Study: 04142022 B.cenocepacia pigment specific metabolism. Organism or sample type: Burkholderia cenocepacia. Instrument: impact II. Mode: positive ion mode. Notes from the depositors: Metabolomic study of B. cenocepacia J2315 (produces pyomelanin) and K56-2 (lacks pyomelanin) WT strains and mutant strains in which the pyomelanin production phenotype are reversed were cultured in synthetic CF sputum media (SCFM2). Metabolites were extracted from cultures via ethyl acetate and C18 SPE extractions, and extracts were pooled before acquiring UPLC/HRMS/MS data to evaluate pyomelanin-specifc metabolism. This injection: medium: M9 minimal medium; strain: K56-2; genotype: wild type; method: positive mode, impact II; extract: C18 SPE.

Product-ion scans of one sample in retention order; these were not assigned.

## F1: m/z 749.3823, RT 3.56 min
<10%: 247.176, 334.209, 465.230, 739.409. 10-50%: 738.406. >50%: 737.403.

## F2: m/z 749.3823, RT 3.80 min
<10%: 89.107, 131.082, 244.164, 247.177, 334.209, 465.230, 719.398, 739.409, 747.355. 10-50%: 738.407. >50%: 737.403.

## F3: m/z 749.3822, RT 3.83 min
<10%: 131.080, 244.130, 244.166, 247.176, 291.191, 292.195, 334.209, 465.230, 739.411, 747.360. 10-50%: 738.406. >50%: 737.403.

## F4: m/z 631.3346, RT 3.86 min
<10%: 70.065, 86.060, 86.097, 89.107, 227.103, 247.176, 334.209, 465.230, 526.269, 631.327. 10-50%: 147.076, 245.132, 525.267. >50%: 244.129.

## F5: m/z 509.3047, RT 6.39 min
<10%: 70.065, 107.033, 110.058, 116.071. 10-50%: 106.026, 149.081, 181.070, 193.095, 236.150, 267.149. >50%: 266.147.

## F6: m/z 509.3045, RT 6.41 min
<10%: 70.065, 107.032, 110.057, 116.071, 267.151. 10-50%: 106.026, 149.081, 181.070, 193.094, 236.150. >50%: 266.147.

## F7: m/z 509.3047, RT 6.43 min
<10%: 70.066, 107.031, 110.057, 116.070, 267.150. 10-50%: 106.026, 149.081, 181.071, 193.095, 236.149. >50%: 266.147.

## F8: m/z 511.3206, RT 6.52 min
<10%: 95.034, 181.071, 236.149, 267.151. 10-50%: 106.026, 122.057, 149.081, 151.097, 183.086, 193.094, 195.110, 238.165. >50%: 266.147, 268.163.

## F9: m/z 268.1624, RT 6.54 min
<10%: 149.080, 193.094, 196.113. 10-50%: 95.034, 106.026, 108.041, 110.058, 122.057, 152.100, 238.165, 268.162. >50%: 151.096, 183.086, 195.110.

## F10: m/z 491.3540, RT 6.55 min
<10%: 73.052, 86.060, 88.075, 100.075, 127.099, 128.106, 130.118, 173.128, 214.167, 246.181. 10-50%: 129.114, 199.180, 217.186. >50%: 216.183.

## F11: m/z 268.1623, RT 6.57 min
<10%: 106.026, 152.100, 166.084, 193.095, 239.168. 10-50%: 95.034, 108.041, 110.057, 122.057, 238.165, 268.163. >50%: 151.096, 183.086, 195.110.

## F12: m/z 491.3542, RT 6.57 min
<10%: 73.052, 86.060, 88.075, 100.075, 127.099, 128.106, 173.128, 186.149, 214.167, 246.181. 10-50%: 129.114, 199.180, 217.186. >50%: 216.183.

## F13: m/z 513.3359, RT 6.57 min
<10%: 95.034, 106.026, 108.042, 110.057, 193.095, 267.151. 10-50%: 122.057, 151.096, 183.086, 195.110, 238.165, 266.147, 269.166. >50%: 268.163.

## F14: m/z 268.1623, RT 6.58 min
<10%: 149.081, 152.101, 196.113. 10-50%: 95.034, 106.026, 108.042, 110.057, 122.057, 193.094, 238.165, 268.163. >50%: 151.096, 183.086, 195.110.

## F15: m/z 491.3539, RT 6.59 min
<10%: 73.052, 84.044, 86.060, 88.075, 100.075, 127.099, 128.106, 173.128, 246.181. 10-50%: 129.114, 199.180, 214.167, 217.186. >50%: 216.183.

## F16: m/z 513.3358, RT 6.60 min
<10%: 95.034, 106.026, 108.042, 110.057, 193.094, 267.150. 10-50%: 122.057, 151.096, 183.086, 195.110, 238.165, 266.147, 269.165. >50%: 268.163.

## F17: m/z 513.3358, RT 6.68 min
<10%: 95.034, 108.041, 110.057, 152.101, 166.084, 183.086, 196.113, 266.147. 10-50%: 122.057, 151.096, 195.110, 238.165, 269.165. >50%: 268.163.

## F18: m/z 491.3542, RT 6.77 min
<10%: 73.052, 86.060, 88.075, 100.076, 128.107, 130.118, 173.128, 186.149, 246.181. 10-50%: 129.115, 199.180, 217.186. >50%: 216.183.

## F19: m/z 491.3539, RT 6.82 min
<10%: 73.052, 86.060, 88.076, 100.076, 128.107, 130.118, 161.105, 173.129, 186.149, 246.181. 10-50%: 129.114, 199.180, 217.186. >50%: 216.183.

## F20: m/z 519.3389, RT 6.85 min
<10%: 86.060, 102.054, 115.039, 127.112, 129.114, 131.053, 275.168. 10-50%: 112.039, 130.050, 148.060, 216.183. >50%: 274.165.

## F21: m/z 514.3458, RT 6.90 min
10-50%: 95.033, 122.057, 140.107, 151.097, 157.134, 171.149, 183.086, 195.110, 238.165, 269.167, 341.243. >50%: 154.123, 268.163, 327.228.

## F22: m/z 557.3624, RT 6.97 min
<10%: 95.034, 125.043, 138.052, 166.083, 196.126, 240.141. 10-50%: 124.037, 195.122, 227.113, 239.136, 268.162, 282.192, 313.193. >50%: 312.189.

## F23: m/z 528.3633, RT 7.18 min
<10%: 155.126, 228.122. 10-50%: 70.065, 130.064, 229.155, 283.107, 323.232, 342.247, 380.160. >50%: 154.122, 171.149, 227.118, 255.113, 341.243.

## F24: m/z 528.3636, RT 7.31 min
<10%: 125.096, 155.126, 168.138, 170.117, 172.134, 172.152, 185.166, 323.233, 327.227, 355.258. 10-50%: 342.248. >50%: 154.122, 171.149, 341.243.

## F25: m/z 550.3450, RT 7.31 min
<10%: 70.066, 349.211, 377.242. 10-50%: 364.228. >50%: 363.225, 550.346.

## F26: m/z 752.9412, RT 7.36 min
<10%: 70.065, 72.081, 126.055, 197.129, 211.144, 264.143, 362.196, 459.259. 10-50%: 263.139, 361.195, 752.940. >50%: 360.191.

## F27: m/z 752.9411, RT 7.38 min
<10%: 70.065, 72.081, 183.149, 195.113, 197.128, 211.143, 264.142, 459.262. 10-50%: 263.138, 361.195, 752.939. >50%: 360.192.

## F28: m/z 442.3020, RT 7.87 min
<10%: 84.044, 182.153, 200.147, 413.307. 10-50%: 181.134, 412.303, 442.304. >50%: 199.144.

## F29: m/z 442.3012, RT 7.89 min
<10%: 84.044, 131.081, 182.154, 282.180, 413.304. 10-50%: 181.134, 200.147, 412.305, 442.303. >50%: 199.144.

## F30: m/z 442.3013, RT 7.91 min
<10%: 84.045, 127.099, 157.096, 182.153, 282.179, 413.306, 442.302. 10-50%: 181.133, 200.147, 412.305. >50%: 199.144.

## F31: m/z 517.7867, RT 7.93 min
<10%: 227.215, 230.199, 242.200, 245.217, 354.136, 382.186, 443.186, 489.190, 517.788. 10-50%: 86.060, 157.146, 244.214, 381.686. >50%: 381.185.

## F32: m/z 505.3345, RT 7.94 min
<10%: 86.059, 230.199, 367.169. 10-50%: 199.144. >50%: 505.334.

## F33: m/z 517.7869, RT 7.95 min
<10%: 72.080, 227.212, 230.199, 245.217, 354.135, 382.188, 443.182, 489.189, 517.789. 10-50%: 86.060, 157.146, 244.214, 381.685. >50%: 381.184.

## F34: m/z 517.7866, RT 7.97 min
<10%: 227.211, 230.199, 245.218, 264.129, 354.135, 382.187, 384.146, 443.183, 489.187. 10-50%: 86.060, 157.146, 244.214, 381.686. >50%: 381.184.

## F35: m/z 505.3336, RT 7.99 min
<10%: 86.059, 230.198, 367.169. 10-50%: 199.144. >50%: 505.334.

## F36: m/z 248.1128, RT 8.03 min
<10%: 84.080, 101.042, 132.084, 140.053. 10-50%: 154.122, 182.100, 200.110. >50%: 248.114.

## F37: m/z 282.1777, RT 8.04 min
<10%: 110.057, 166.116, 180.100, 220.166, 253.184. 10-50%: 95.034, 108.042, 122.058, 210.130, 252.181, 282.179. >50%: 165.112, 197.103, 209.126.

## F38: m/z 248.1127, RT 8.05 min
<10%: 73.064, 84.081, 99.026, 101.042, 115.058, 132.084, 142.068. 10-50%: 154.123, 182.101, 200.110. >50%: 248.114.

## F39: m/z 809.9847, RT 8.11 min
<10%: 70.065, 120.081, 195.113, 211.144, 217.133, 245.127, 342.182, 360.192, 475.281, 572.346. 10-50%: 376.224, 474.279, 809.984. >50%: 473.276.

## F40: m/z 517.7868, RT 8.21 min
<10%: 72.080, 227.212, 245.216, 264.131, 340.157, 354.137, 367.169, 382.188, 443.184. 10-50%: 86.060, 157.146, 244.213, 381.686. >50%: 381.184.

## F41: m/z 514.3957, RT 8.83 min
<10%: 83.072, 100.076, 100.096, 117.102, 127.112, 183.149, 207.186, 227.207, 242.200. 10-50%: 225.196, 226.203, 244.209. >50%: 99.091, 243.207.

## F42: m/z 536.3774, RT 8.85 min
<10%: 110.057, 120.042, 222.129, 266.192, 296.192. 10-50%: 106.026, 134.057, 177.112, 209.102, 221.126, 264.180, 295.181. >50%: 265.188, 294.178.

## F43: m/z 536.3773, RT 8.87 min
<10%: 107.032, 110.057, 134.057, 222.129, 264.181, 266.191, 296.191. 10-50%: 106.026, 177.112, 209.102, 221.126, 295.181. >50%: 265.188, 294.178.

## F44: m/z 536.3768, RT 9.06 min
<10%: 95.034, 110.057, 179.127, 223.141. 10-50%: 177.113, 209.102, 221.125, 264.181, 266.191, 295.182, 296.194. >50%: 106.026, 265.188, 294.178.

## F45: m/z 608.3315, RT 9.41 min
10-50%: 159.993, 218.059, 220.075, 222.042, 263.081, 323.139, 461.268. >50%: 149.997, 206.060, 274.122, 292.133, 305.128, 548.335, 578.334.

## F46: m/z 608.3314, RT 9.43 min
10-50%: 159.993, 218.060, 236.070, 276.121, 323.139, 461.267, 550.335, 578.333. >50%: 149.997, 206.060, 274.122, 292.133, 305.128, 548.335.

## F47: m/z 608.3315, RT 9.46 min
10-50%: 159.993, 218.060, 220.075, 224.070, 263.081, 323.138, 461.266, 578.332. >50%: 149.997, 206.059, 274.122, 292.132, 305.128, 548.334.

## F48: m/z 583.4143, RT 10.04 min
<10%: 150.089, 199.145, 280.212. 10-50%: 95.034, 108.042, 122.057, 179.128, 211.118, 266.198, 297.198, 311.214. >50%: 223.142, 296.194, 310.210.

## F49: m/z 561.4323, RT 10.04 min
<10%: 128.107, 189.136, 201.160. 10-50%: 73.052, 86.060, 100.075, 114.091, 227.212, 241.228, 245.217, 259.233. >50%: 157.146, 244.214, 258.230.

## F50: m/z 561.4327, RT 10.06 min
<10%: 73.052, 100.075, 128.107, 156.138, 189.136. 10-50%: 86.060, 114.091, 227.212, 241.227, 245.218, 259.233. >50%: 157.146, 244.215, 258.230.

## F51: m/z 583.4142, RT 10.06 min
<10%: 150.089, 224.144, 266.196, 280.212. 10-50%: 95.034, 108.042, 122.057, 179.128, 211.118, 297.197, 311.213. >50%: 223.141, 296.194, 310.210.

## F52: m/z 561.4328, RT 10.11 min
<10%: 73.052, 102.091, 158.150, 189.136. 10-50%: 86.060, 100.075, 114.091, 227.212, 241.227, 245.217, 259.233. >50%: 157.146, 244.214, 258.230.

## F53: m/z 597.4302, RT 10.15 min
<10%: 108.042, 122.058, 150.088, 181.133, 183.149, 193.143, 237.157, 280.212. 10-50%: 95.034, 179.128, 211.118, 223.142, 311.213. >50%: 310.210.

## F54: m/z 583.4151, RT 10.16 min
<10%: 180.133, 237.158, 266.197. 10-50%: 95.034, 108.042, 122.058, 179.128, 211.118, 280.212, 297.198, 311.213. >50%: 223.142, 296.194, 310.210.

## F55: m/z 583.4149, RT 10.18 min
<10%: 122.057, 266.197, 280.211. 10-50%: 95.034, 108.042, 179.128, 193.144, 211.117, 223.141, 237.157, 297.197, 311.214. >50%: 296.194, 310.210.

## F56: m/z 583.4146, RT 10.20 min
<10%: 225.133. 10-50%: 95.034, 108.042, 122.058, 179.128, 193.144, 211.118, 223.142, 237.157, 266.197, 297.198, 311.213. >50%: 296.195, 310.210.

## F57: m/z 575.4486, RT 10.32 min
<10%: 86.060, 100.076, 128.106, 142.123, 157.146, 271.234, 288.227. 10-50%: 73.052, 171.162, 241.227, 244.214, 259.233, 270.230. >50%: 258.230.

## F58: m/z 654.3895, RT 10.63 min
10-50%: 86.060, 157.146, 212.200, 274.212, 334.194, 381.686, 489.188, 518.288, 571.375, 654.388. >50%: 244.214, 316.181, 381.184, 517.786.

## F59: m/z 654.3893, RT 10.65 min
10-50%: 86.060, 157.146, 212.201, 274.213, 334.195, 381.686, 489.189, 518.288, 571.376, 654.390. >50%: 244.214, 316.181, 381.185, 517.787.

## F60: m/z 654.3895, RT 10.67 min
10-50%: 86.060, 157.146, 212.202, 274.213, 334.195, 381.687, 489.189, 518.289, 571.375, 654.389. >50%: 244.214, 316.182, 381.185, 517.787.
